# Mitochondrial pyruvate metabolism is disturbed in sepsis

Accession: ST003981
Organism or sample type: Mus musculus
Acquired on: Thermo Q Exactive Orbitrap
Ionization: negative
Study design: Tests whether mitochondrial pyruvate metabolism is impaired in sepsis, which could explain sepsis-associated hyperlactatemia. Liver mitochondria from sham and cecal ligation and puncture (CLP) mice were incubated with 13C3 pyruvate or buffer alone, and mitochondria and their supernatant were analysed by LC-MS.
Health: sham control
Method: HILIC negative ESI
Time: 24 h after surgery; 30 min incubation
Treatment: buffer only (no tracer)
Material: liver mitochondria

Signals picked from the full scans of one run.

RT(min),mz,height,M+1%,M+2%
35.07,173.104,4.6e5,-,-
35.08,399.978,6.3e5,-,-
35.11,398.980,6.0e5,-,-
35.16,220.995,7.4e5,-,-
35.16,189.008,6.7e5,-,-
35.16,359.012,6.1e5,-,-
35.17,299.004,4.1e6,9,-
35.17,99.009,7.7e5,-,-
35.20,161.045,4.4e6,-,-
35.20,263.992,4.2e6,-,-
35.20,202.987,2.1e6,-,-
35.20,189.979,1.2e6,-,-
35.20,284.989,4.9e5,-,-
35.20,219.006,4.5e5,-,-
35.21,235.998,1.4e6,8,-
35.23,236.970,7.9e6,-,-
35.24,314.977,9.8e5,-,-
35.24,231.978,8.3e5,-,-
35.26,374.990,7.7e5,-,-
35.28,233.978,7.7e5,-,-
35.32,236.970,9.0e6,-,-
35.33,158.939,5.0e6,2,-
35.33,249.977,3.0e6,6,-
35.33,221.982,2.8e6,-,-
35.33,207.967,1.7e6,-,-
35.33,291.987,8.6e5,10,-
35.33,230.979,7.3e5,-,-
35.33,218.959,5.5e5,-,-
35.34,392.963,8.4e5,-,-
35.36,232.974,1.1e7,2,2
35.36,201.957,4.6e5,-,-
35.42,115.921,1.2e7,-,-
35.48,393.961,1.2e6,13,-
35.50,236.970,9.8e6,-,-
35.66,116.928,5.1e6,-,-
35.70,113.024,1.8e6,-,-
35.73,113.024,1.6e6,-,-
35.76,113.024,1.8e6,-,-
35.77,236.970,9.8e6,-,-
35.90,116.928,5.9e6,-,-
35.94,130.944,5.8e6,-,-
35.95,116.928,6.0e6,-,-
35.96,100.933,3.9e6,-,-
35.96,161.045,3.6e6,-,-
36.01,116.928,6.5e6,-,-
36.02,236.970,9.6e6,-,-
36.03,113.024,1.9e6,-,-
36.07,115.921,1.4e7,-,-
36.07,100.933,4.2e6,-,-
36.07,161.045,3.7e6,-,-
36.11,116.928,6.7e6,-,-
36.17,161.045,3.2e6,-,-
36.22,161.045,4.0e6,-,-
36.22,166.087,1.9e6,-,-
36.23,236.970,9.7e6,-,-
36.24,116.928,7.8e6,-,-
36.24,130.944,6.3e6,-,-
36.41,115.921,1.4e7,-,-
36.41,116.928,7.7e6,-,-
36.41,130.944,5.6e6,1,-
36.41,161.045,3.2e6,-,-
36.47,130.944,5.7e6,-,-
36.50,116.928,8.2e6,-,-
36.53,235.978,9.5e5,-,-
36.54,141.017,1.4e7,-,-
36.56,113.024,1.9e6,-,-
36.60,116.928,9.1e6,-,-
36.61,130.944,5.7e6,-,-
36.61,161.045,3.9e6,-,-
36.75,116.928,7.8e6,-,-
36.80,116.928,9.7e6,-,-
36.81,130.944,5.6e6,-,-
36.97,130.944,5.5e6,-,-
